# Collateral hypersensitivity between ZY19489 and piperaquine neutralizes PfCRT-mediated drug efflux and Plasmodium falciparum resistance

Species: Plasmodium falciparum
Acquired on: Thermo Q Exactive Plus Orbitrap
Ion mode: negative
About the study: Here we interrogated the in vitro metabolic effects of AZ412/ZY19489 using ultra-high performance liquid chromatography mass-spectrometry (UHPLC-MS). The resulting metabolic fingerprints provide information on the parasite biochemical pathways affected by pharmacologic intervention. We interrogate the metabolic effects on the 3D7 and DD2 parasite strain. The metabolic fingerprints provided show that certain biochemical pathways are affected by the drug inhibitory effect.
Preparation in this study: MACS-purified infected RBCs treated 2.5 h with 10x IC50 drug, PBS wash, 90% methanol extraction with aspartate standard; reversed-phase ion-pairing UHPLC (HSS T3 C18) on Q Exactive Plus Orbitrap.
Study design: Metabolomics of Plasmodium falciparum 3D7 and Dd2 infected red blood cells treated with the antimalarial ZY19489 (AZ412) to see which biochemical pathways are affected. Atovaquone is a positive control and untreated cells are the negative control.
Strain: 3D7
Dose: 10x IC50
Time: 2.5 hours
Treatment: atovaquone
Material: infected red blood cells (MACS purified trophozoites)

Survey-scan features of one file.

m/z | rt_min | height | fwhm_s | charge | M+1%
447.331 | 19.44 | 1.0e5 | 5 | - | -
426.250 | 19.44 | 9.1e4 | 7 | - | -
582.487 | 19.44 | 8.4e4 | 3 | - | -
481.366 | 19.44 | 7.4e4 | 9 | - | -
330.249 | 19.44 | 6.7e4 | 7 | - | -
400.283 | 19.44 | 6.2e4 | 6 | - | -
396.219 | 19.44 | 5.2e4 | 5 | - | -
293.188 | 19.45 | 2.5e5 | 6 | - | -
333.220 | 19.45 | 1.5e5 | 6 | - | -
753.259 | 19.45 | 1.4e5 | 5 | 1 | 43
479.387 | 19.45 | 1.3e5 | 6 | - | -
263.214 | 19.45 | 1.3e5 | 5 | - | -
362.256 | 19.45 | 9.6e4 | 5 | - | -
256.229 | 19.45 | 9.0e4 | 6 | - | -
359.228 | 19.45 | 5.2e4 | 41 | - | -
316.250 | 19.46 | 4.6e5 | 5 | 1 | 19
303.230 | 19.46 | 4.4e5 | 5 | 1 | 17
493.366 | 19.46 | 8.8e4 | 6 | - | -
485.234 | 19.46 | 8.5e4 | 5 | - | -
579.513 | 19.46 | 7.9e4 | 4 | - | -
293.225 | 19.46 | 7.1e4 | 10 | - | -
411.324 | 19.46 | 6.1e4 | 11 | - | -
376.126 | 19.46 | 6.1e4 | 4 | - | -
410.276 | 19.46 | 5.3e4 | 12 | - | -
389.259 | 19.47 | 3.7e5 | 6 | 1 | 22
302.190 | 19.47 | 2.0e5 | 5 | - | -
416.278 | 19.47 | 8.1e4 | 6 | - | -
405.254 | 19.47 | 5.9e4 | 5 | - | -
304.187 | 19.47 | 5.9e4 | 3 | - | -
363.230 | 19.48 | 2.0e5 | 6 | - | -
415.283 | 19.48 | 1.5e5 | 65 | - | -
302.235 | 19.48 | 1.4e5 | 7 | - | -
379.225 | 19.48 | 8.9e4 | 8 | - | -
499.377 | 19.48 | 8.7e4 | 4 | - | -
510.393 | 19.48 | 7.9e4 | 7 | - | -
500.409 | 19.48 | 7.9e4 | 3 | - | -
403.190 | 19.48 | 7.8e4 | 3 | - | -
452.387 | 19.48 | 5.4e4 | 3 | - | -
356.245 | 19.49 | 3.0e5 | 31 | 1 | 22
250.146 | 19.49 | 2.7e5 | 6 | - | -
333.202 | 19.49 | 2.5e5 | 4 | - | -
306.209 | 19.49 | 1.9e5 | 6 | - | -
322.204 | 19.49 | 1.8e5 | 27 | - | -
320.209 | 19.49 | 1.6e5 | 7 | - | -
420.223 | 19.49 | 1.5e5 | 4 | - | -
317.225 | 19.49 | 1.4e5 | 5 | - | -
352.214 | 19.49 | 1.4e5 | 52 | - | -
350.283 | 19.49 | 1.3e5 | 7 | - | -
483.382 | 19.49 | 1.3e5 | 4 | - | -
332.205 | 19.49 | 1.2e5 | 3 | - | -
382.225 | 19.49 | 1.1e5 | 40 | - | -
466.367 | 19.49 | 8.1e4 | 7 | - | -
369.313 | 19.49 | 8.0e4 | 5 | - | -
630.367 | 19.49 | 7.8e4 | 3 | - | -
298.164 | 19.49 | 6.6e4 | 3 | - | -
419.227 | 19.49 | 6.2e4 | 2 | - | -
409.309 | 19.49 | 6.2e4 | 4 | - | -
512.481 | 19.49 | 5.7e4 | 3 | - | -
494.398 | 19.49 | 5.5e4 | 2 | - | -
322.186 | 19.50 | 5.2e5 | 4 | 1 | 13
480.346 | 19.50 | 3.3e5 | 6 | 1 | 27
321.190 | 19.50 | 2.7e5 | 3 | - | -
395.329 | 19.50 | 2.5e5 | 5 | 1 | 27
294.220 | 19.50 | 1.6e5 | 5 | - | -
301.206 | 19.50 | 1.5e5 | 4 | - | -
476.184 | 19.50 | 8.4e4 | 5 | - | -
440.359 | 19.50 | 7.6e4 | 5 | - | -
289.195 | 19.50 | 6.3e4 | 3 | - | -
267.209 | 19.50 | 5.9e4 | 4 | - | -
330.209 | 19.50 | 5.9e4 | 5 | - | -
320.188 | 19.50 | 5.3e4 | 7 | - | -
288.219 | 19.51 | 3.2e5 | 5 | 1 | 16
482.398 | 19.51 | 1.2e5 | 3 | - | -
336.196 | 19.51 | 6.9e4 | 6 | - | -
328.178 | 19.51 | 6.7e4 | 7 | - | -
404.264 | 19.51 | 6.3e4 | 6 | - | -
317.201 | 19.51 | 5.6e4 | 5 | - | -
356.265 | 19.51 | 5.5e4 | 7 | - | -
492.382 | 19.51 | 5.3e4 | 3 | - | -
264.035 | 19.51 | 5.2e4 | 4 | - | -
281.224 | 19.52 | 5.0e5 | 7 | 1 | 19
268.156 | 19.52 | 1.1e5 | 6 | - | -
349.214 | 19.52 | 7.6e4 | 5 | - | -
356.201 | 19.52 | 6.7e4 | 3 | - | -
256.237 | 19.52 | 5.3e4 | 7 | - | -
406.244 | 19.53 | 1.2e5 | 9 | - | -
608.539 | 19.53 | 1.0e5 | 4 | - | -
740.513 | 19.53 | 9.7e4 | 3 | - | -
361.222 | 19.53 | 8.4e4 | 6 | - | -
543.476 | 19.53 | 7.5e4 | 3 | - | -
278.213 | 19.53 | 7.0e4 | 23 | - | -
415.319 | 19.53 | 5.3e5 | 14 | 1 | 23
432.332 | 19.53 | 4.5e5 | 6 | 1 | 23
408.311 | 19.53 | 2.9e5 | 7 | 1 | 28
592.544 | 19.53 | 2.5e5 | 4 | 1 | 38
431.336 | 19.53 | 2.4e5 | 6 | - | -
647.539 | 19.53 | 2.3e5 | 4 | 1 | 39
576.404 | 19.53 | 1.9e5 | 5 | 1 | 35
609.523 | 19.53 | 1.6e5 | 6 | 1 | 40
716.537 | 19.53 | 1.4e5 | 5 | 1 | 42
633.498 | 19.53 | 1.4e5 | 3 | - | -
593.528 | 19.53 | 1.3e5 | 7 | 1 | 39
625.518 | 19.53 | 1.1e5 | 5 | - | -
663.472 | 19.53 | 1.1e5 | 5 | - | -
656.488 | 19.53 | 1.1e5 | 3 | - | -
362.285 | 19.53 | 1.0e5 | 6 | - | -
649.493 | 19.53 | 9.4e4 | 3 | - | -
682.467 | 19.53 | 8.6e4 | 4 | - | -
637.456 | 19.53 | 8.6e4 | 3 | - | -
526.497 | 19.53 | 8.5e4 | 4 | - | -
680.597 | 19.53 | 8.2e4 | 5 | - | -
607.508 | 19.53 | 8.0e4 | 5 | - | -
304.194 | 19.53 | 7.0e4 | 10 | - | -
635.486 | 19.53 | 6.3e4 | 5 | - | -
707.498 | 19.53 | 6.2e4 | 3 | - | -
405.248 | 19.53 | 5.6e4 | 3 | - | -
650.477 | 19.54 | 3.9e5 | 5 | 1 | 40
471.293 | 19.54 | 3.8e5 | 5 | - | -
501.278 | 19.54 | 2.6e5 | 6 | 1 | 23
500.282 | 19.54 | 2.2e5 | 6 | - | -
463.250 | 19.54 | 2.0e5 | 5 | - | -
723.567 | 19.54 | 1.9e5 | 5 | 1 | 49
721.551 | 19.54 | 1.9e5 | 5 | 1 | 36
429.279 | 19.54 | 1.5e5 | 5 | - | -
694.576 | 19.54 | 1.1e5 | 4 | - | -
583.507 | 19.54 | 1.1e5 | 4 | - | -
565.208 | 19.54 | 1.0e5 | 5 | - | -
611.539 | 19.54 | 9.6e4 | 5 | - | -
675.604 | 19.54 | 9.0e4 | 4 | - | -
709.514 | 19.54 | 7.8e4 | 3 | - | -
543.292 | 19.54 | 5.7e4 | 3 | - | -
695.608 | 19.54 | 5.5e4 | 3 | - | -
667.504 | 19.55 | 4.4e5 | 6 | 1 | 44
386.329 | 19.55 | 2.6e5 | 5 | - | -
543.226 | 19.55 | 2.4e5 | 5 | - | -
688.493 | 19.55 | 2.2e5 | 4 | - | -
668.488 | 19.55 | 2.1e5 | 4 | 1 | 44
430.257 | 19.55 | 1.8e5 | 6 | - | -
666.472 | 19.55 | 1.8e5 | 6 | 1 | 44
757.512 | 19.55 | 1.6e5 | 4 | 1 | 54
624.461 | 19.55 | 1.6e5 | 4 | - | -
690.509 | 19.55 | 1.5e5 | 5 | - | -
545.285 | 19.55 | 1.4e5 | 6 | - | -
719.535 | 19.55 | 1.1e5 | 6 | - | -
648.461 | 19.55 | 1.0e5 | 6 | - | -
665.525 | 19.55 | 1.0e5 | 4 | - | -
487.302 | 19.55 | 9.9e4 | 6 | - | -
411.252 | 19.55 | 9.8e4 | 32 | - | -
555.476 | 19.55 | 9.7e4 | 4 | - | -
681.520 | 19.55 | 9.6e4 | 5 | - | -
692.488 | 19.55 | 9.3e4 | 5 | - | -
485.434 | 19.55 | 8.9e4 | 6 | - | -
372.313 | 19.55 | 7.7e4 | 4 | - | -
649.555 | 19.55 | 7.6e4 | 4 | - | -
664.456 | 19.55 | 7.1e4 | 4 | - | -
665.488 | 19.55 | 7.0e4 | 4 | - | -
431.275 | 19.55 | 6.3e4 | 3 | - | -
331.261 | 19.55 | 6.3e4 | 5 | - | -
610.555 | 19.55 | 6.1e4 | 3 | - | -
739.562 | 19.55 | 5.3e4 | 5 | - | -
680.488 | 19.55 | 5.2e4 | 3 | - | -
730.504 | 19.56 | 4.9e5 | 4 | 1 | 39
295.240 | 19.56 | 3.7e5 | 6 | 1 | 16
716.488 | 19.56 | 3.6e5 | 5 | 1 | 47
449.265 | 19.56 | 3.1e5 | 6 | 1 | 24
467.187 | 19.56 | 2.9e5 | 5 | 1 | 22
338.235 | 19.56 | 2.9e5 | 35 | 1 | 22
634.482 | 19.56 | 2.0e5 | 6 | - | -
403.238 | 19.56 | 1.6e5 | 5 | - | -
652.493 | 19.56 | 1.6e5 | 5 | 1 | 62
716.558 | 19.56 | 1.4e5 | 4 | - | -
544.289 | 19.56 | 1.1e5 | 6 | - | -
594.414 | 19.56 | 1.1e5 | 7 | - | -
507.256 | 19.56 | 8.3e4 | 3 | - | -
553.460 | 19.56 | 8.2e4 | 5 | - | -
782.712 | 19.56 | 7.0e4 | 5 | - | -
596.430 | 19.56 | 7.0e4 | 8 | - | -
650.549 | 19.56 | 6.7e4 | 6 | - | -
499.285 | 19.56 | 5.8e4 | 4 | - | -
489.215 | 19.56 | 5.4e4 | 10 | - | -
703.541 | 19.57 | 3.2e5 | 5 | 1 | 48
461.183 | 19.57 | 2.3e5 | 5 | 1 | 21
441.407 | 19.57 | 1.7e5 | 6 | - | -
344.224 | 19.57 | 1.7e5 | 9 | - | -
527.481 | 19.57 | 7.8e4 | 3 | - | -
678.473 | 19.57 | 6.9e4 | 3 | - | -
367.275 | 19.58 | 3.3e5 | 5 | 1 | 26
260.187 | 19.58 | 2.9e5 | 6 | - | -
367.187 | 19.58 | 1.2e5 | 5 | - | -
525.392 | 19.58 | 6.1e4 | 5 | - | -
718.504 | 19.58 | 6.1e4 | 5 | - | -
636.462 | 19.59 | 5.3e5 | 4 | 1 | 33
595.507 | 19.59 | 2.7e5 | 4 | 1 | 38
568.435 | 19.59 | 1.7e5 | 6 | - | -
336.292 | 19.59 | 1.2e5 | 5 | - | -
367.279 | 19.59 | 1.1e5 | 6 | - | -
384.196 | 19.59 | 9.9e4 | 6 | - | -
658.444 | 19.59 | 9.4e4 | 3 | - | -
398.211 | 19.59 | 8.8e4 | 7 | - | -
367.312 | 19.59 | 8.2e4 | 5 | - | -
631.435 | 19.59 | 7.7e4 | 3 | - | -
367.282 | 19.59 | 7.7e4 | 5 | - | -
553.424 | 19.59 | 7.3e4 | 3 | - | -
604.471 | 19.60 | 4.3e5 | 4 | 1 | 35
263.130 | 19.60 | 2.7e5 | 7 | - | -
495.346 | 19.60 | 1.2e5 | 5 | - | -
617.419 | 19.60 | 1.2e5 | 3 | - | -
535.413 | 19.60 | 1.1e5 | 4 | - | -
330.210 | 19.60 | 8.1e4 | 3 | - | -
426.324 | 19.60 | 8.0e4 | 10 | - | -
691.503 | 19.60 | 7.3e4 | 4 | - | -
567.403 | 19.60 | 6.8e4 | 6 | - | -
566.419 | 19.60 | 6.7e4 | 5 | - | -
717.519 | 19.60 | 6.0e4 | 2 | - | -
552.440 | 19.60 | 5.7e4 | 5 | - | -
610.446 | 19.60 | 5.2e4 | 6 | - | -
263.214 | 19.61 | 4.6e5 | 6 | 1 | 19
350.196 | 19.61 | 2.3e5 | 5 | - | -
348.219 | 19.61 | 2.2e5 | 28 | - | -
636.534 | 19.61 | 1.7e5 | 5 | 1 | 43
469.403 | 19.61 | 1.6e5 | 22 | 1 | 28
265.193 | 19.61 | 1.3e5 | 9 | - | -
364.182 | 19.61 | 1.3e5 | 5 | - | -
551.408 | 19.61 | 1.2e5 | 6 | - | -
622.482 | 19.61 | 8.9e4 | 4 | - | -
371.329 | 19.61 | 8.3e4 | 7 | - | -
591.440 | 19.61 | 7.5e4 | 5 | - | -
257.177 | 19.61 | 7.2e4 | 4 | - | -
410.340 | 19.61 | 6.8e4 | 9 | - | -
372.225 | 19.61 | 6.5e4 | 3 | - | -
559.375 | 19.61 | 6.5e4 | 2 | - | -
304.170 | 19.61 | 6.2e4 | 3 | - | -
328.241 | 19.61 | 5.4e4 | 3 | - | -
301.251 | 19.62 | 1.4e5 | 8 | - | -
431.314 | 19.62 | 9.4e4 | 18 | - | -
638.478 | 19.62 | 7.9e4 | 3 | - | -
564.403 | 19.62 | 7.0e4 | 4 | - | -
618.451 | 19.62 | 5.8e4 | 2 | - | -
293.188 | 19.63 | 3.3e5 | 6 | 1 | 18
294.209 | 19.63 | 3.0e5 | 14 | 1 | 19
323.235 | 19.63 | 3.0e5 | 7 | - | -
358.225 | 19.63 | 2.4e5 | 78 | 1 | 23
395.257 | 19.63 | 2.0e5 | 22 | - | -
608.430 | 19.63 | 1.4e5 | 5 | 1 | 33
592.435 | 19.63 | 1.3e5 | 5 | - | -
403.232 | 19.63 | 9.9e4 | 6 | - | -
623.101 | 19.63 | 8.2e4 | 3 | - | -
562.424 | 19.63 | 6.7e4 | 7 | - | -
549.393 | 19.63 | 6.6e4 | 6 | - | -
308.261 | 19.63 | 6.4e4 | 4 | - | -
465.146 | 19.63 | 5.9e4 | 3 | - | -
536.372 | 19.64 | 3.3e5 | 5 | 1 | 31
280.180 | 19.64 | 3.2e5 | 5 | - | -
372.215 | 19.64 | 2.6e5 | 5 | - | -
385.180 | 19.64 | 1.8e5 | 5 | - | -
404.228 | 19.64 | 1.8e5 | 13 | - | -
316.229 | 19.64 | 1.6e5 | 6 | - | -
279.161 | 19.64 | 1.5e5 | 5 | - | -
355.298 | 19.64 | 1.5e5 | 11 | - | -
372.251 | 19.64 | 1.5e5 | 16 | - | -
484.414 | 19.64 | 1.3e5 | 6 | - | -
441.171 | 19.64 | 1.1e5 | 5 | - | -
373.245 | 19.64 | 1.0e5 | 6 | - | -
398.267 | 19.64 | 9.2e4 | 6 | - | -
359.212 | 19.64 | 8.5e4 | 5 | - | -
609.461 | 19.64 | 7.4e4 | 4 | - | -
250.154 | 19.64 | 7.0e4 | 3 | - | -
381.313 | 19.64 | 6.9e4 | 25 | - | -
374.267 | 19.64 | 6.5e4 | 3 | - | -
467.223 | 19.64 | 6.0e4 | 3 | - | -
702.509 | 19.64 | 5.7e4 | 4 | - | -
250.201 | 19.64 | 5.4e4 | 3 | - | -
624.498 | 19.64 | 5.2e4 | 3 | - | -
359.293 | 19.65 | 4.9e5 | 6 | 1 | 23
286.203 | 19.65 | 4.0e5 | 10 | 1 | 16
336.219 | 19.65 | 2.4e5 | 34 | 1 | 21
603.440 | 19.65 | 1.7e5 | 4 | - | -
470.398 | 19.65 | 1.6e5 | 6 | - | -
388.234 | 19.65 | 1.4e5 | 7 | - | -
469.330 | 19.65 | 8.7e4 | 8 | - | -
368.293 | 19.65 | 8.0e4 | 9 | - | -
367.225 | 19.65 | 7.4e4 | 10 | - | -
258.172 | 19.65 | 7.2e4 | 7 | - | -
590.419 | 19.65 | 6.9e4 | 2 | - | -
298.240 | 19.65 | 5.9e4 | 22 | - | -
387.237 | 19.65 | 5.8e4 | 2 | - | -
919.233 | 19.65 | 5.6e4 | 5 | - | -
404.246 | 19.65 | 5.6e4 | 6 | - | -
409.272 | 19.66 | 2.9e5 | 43 | 1 | 24
332.245 | 19.66 | 1.8e5 | 6 | - | -
492.407 | 19.66 | 1.4e5 | 15 | - | -
373.235 | 19.66 | 1.3e5 | 12 | 1 | 36
644.467 | 19.66 | 1.3e5 | 3 | - | -
661.555 | 19.66 | 1.1e5 | 5 | - | -
380.293 | 19.66 | 8.6e4 | 23 | - | -
561.393 | 19.66 | 7.7e4 | 5 | - | -
588.404 | 19.66 | 7.6e4 | 2 | - | -
356.265 | 19.66 | 6.9e4 | 14 | - | -
364.262 | 19.66 | 5.3e4 | 7 | - | -
332.224 | 19.67 | 3.0e5 | 5 | 1 | 23
391.275 | 19.67 | 1.5e5 | 7 | - | -
385.228 | 19.67 | 1.3e5 | 6 | - | -
439.268 | 19.67 | 1.3e5 | 5 | - | -
325.203 | 19.67 | 1.2e5 | 13 | - | -
357.230 | 19.67 | 1.2e5 | 9 | - | -
352.262 | 19.67 | 9.5e4 | 6 | - | -
404.264 | 19.67 | 9.3e4 | 15 | - | -
747.567 | 19.67 | 7.4e4 | 3 | - | -
386.218 | 19.67 | 6.5e4 | 4 | - | -
290.214 | 19.67 | 6.3e4 | 12 | - | -
466.330 | 19.67 | 5.9e4 | 33 | - | -
406.280 | 19.67 | 5.8e4 | 14 | - | -
437.267 | 19.67 | 5.8e4 | 38 | - | -
269.224 | 19.67 | 5.8e4 | 3 | - | -
524.445 | 19.67 | 5.7e4 | 9 | - | -
400.272 | 19.67 | 5.6e4 | 18 | - | -
440.265 | 19.68 | 3.1e5 | 5 | 1 | 17
370.217 | 19.68 | 2.1e5 | 5 | 1 | 31
405.260 | 19.68 | 1.9e5 | 14 | - | -
494.398 | 19.68 | 1.5e5 | 5 | - | -
396.241 | 19.68 | 1.5e5 | 21 | - | -
386.212 | 19.68 | 8.4e4 | 4 | - | -
319.217 | 19.68 | 6.6e4 | 5 | - | -
397.236 | 19.68 | 5.6e4 | 7 | - | -
384.202 | 19.68 | 5.4e4 | 2 | - | -
371.256 | 19.69 | 4.8e5 | 10 | 1 | 21
318.230 | 19.69 | 2.6e5 | 10 | - | -
364.251 | 19.69 | 2.1e5 | 10 | 1 | 24
392.210 | 19.69 | 1.1e5 | 5 | - | -
379.225 | 19.69 | 7.4e4 | 11 | - | -
439.347 | 19.69 | 7.1e4 | 3 | - | -
340.251 | 19.70 | 2.1e5 | 6 | - | -
435.271 | 19.70 | 1.6e5 | 5 | - | -
425.268 | 19.70 | 1.3e5 | 39 | - | -
354.240 | 19.70 | 1.2e5 | 6 | - | -
393.350 | 19.70 | 1.1e5 | 6 | - | -
294.220 | 19.70 | 1.0e5 | 6 | - | -
415.356 | 19.70 | 7.9e4 | 7 | - | -
280.229 | 19.70 | 7.6e4 | 4 | - | -
416.303 | 19.70 | 7.6e4 | 5 | - | -
293.225 | 19.70 | 6.9e4 | 9 | - | -
523.340 | 19.70 | 6.7e4 | 10 | - | -
258.208 | 19.70 | 6.6e4 | 9 | - | -
343.214 | 19.70 | 6.0e4 | 5 | - | -
305.209 | 19.71 | 3.7e5 | 5 | 1 | 16
296.224 | 19.71 | 1.9e5 | 6 | - | -
285.127 | 19.71 | 1.9e5 | 5 | - | -
434.274 | 19.71 | 1.0e5 | 5 | - | -
293.196 | 19.71 | 9.6e4 | 6 | - | -
392.318 | 19.71 | 8.6e4 | 15 | - | -
345.277 | 19.71 | 7.7e4 | 11 | - | -
375.243 | 19.71 | 6.0e4 | 8 | - | -
464.303 | 19.72 | 2.3e5 | 5 | 1 | 33
428.267 | 19.72 | 8.4e4 | 34 | - | -
361.228 | 19.72 | 8.2e4 | 8 | - | -
323.272 | 19.72 | 8.0e4 | 9 | - | -
318.172 | 19.72 | 7.7e4 | 8 | - | -
328.170 | 19.72 | 7.5e4 | 3 | - | -
283.111 | 19.72 | 6.5e4 | 3 | - | -
444.309 | 19.72 | 6.5e4 | 9 | - | -
507.345 | 19.72 | 5.9e4 | 6 | - | -
341.210 | 19.72 | 5.7e4 | 14 | - | -
526.497 | 19.73 | 1.1e5 | 5 | - | -
441.251 | 19.73 | 1.1e5 | 4 | - | -
316.170 | 19.73 | 1.0e5 | 6 | - | -
664.445 | 19.73 | 8.2e4 | 3 | - | -
331.225 | 19.73 | 7.4e4 | 9 | - | -
393.230 | 19.73 | 6.0e4 | 2 | - | -
426.288 | 19.73 | 5.6e4 | 2 | - | -
265.145 | 19.73 | 5.6e4 | 2 | - | -
477.248 | 19.73 | 2.1e5 | 5 | 1 | 20
276.198 | 19.73 | 1.0e5 | 14 | - | -
406.262 | 19.73 | 9.1e4 | 15 | - | -
307.204 | 19.73 | 8.6e4 | 10 | - | -
455.267 | 19.73 | 6.8e4 | 3 | - | -
669.166 | 19.73 | 5.8e4 | 4 | - | -
415.210 | 19.73 | 5.3e4 | 3 | - | -
251.153 | 19.74 | 4.2e5 | 5 | 1 | 14
459.204 | 19.74 | 3.3e5 | 5 | 1 | 27
384.241 | 19.74 | 3.2e5 | 7 | 1 | 21
362.283 | 19.74 | 2.4e5 | 5 | - | -
622.398 | 19.74 | 2.4e5 | 5 | 1 | 36
438.288 | 19.74 | 1.3e5 | 11 | - | -
421.242 | 19.74 | 8.7e4 | 3 | - | -
420.325 | 19.74 | 8.3e4 | 6 | - | -
377.246 | 19.74 | 8.0e4 | 75 | - | -
571.210 | 19.74 | 7.9e4 | 4 | - | -
666.461 | 19.74 | 6.7e4 | 2 | - | -
579.195 | 19.74 | 6.3e4 | 3 | - | -
458.242 | 19.74 | 5.3e4 | 3 | - | -
330.185 | 19.75 | 3.4e5 | 5 | 1 | 16
313.214 | 19.75 | 2.9e5 | 17 | 1 | 17
318.185 | 19.75 | 2.5e5 | 5 | - | -
386.256 | 19.75 | 2.3e5 | 17 | 1 | 19
449.175 | 19.75 | 9.7e4 | 6 | - | -
320.183 | 19.75 | 8.6e4 | 5 | - | -
376.234 | 19.75 | 8.1e4 | 7 | - | -
640.351 | 19.75 | 7.7e4 | 4 | - | -
373.228 | 19.75 | 6.8e4 | 5 | - | -
347.218 | 19.75 | 6.2e4 | 4 | - | -
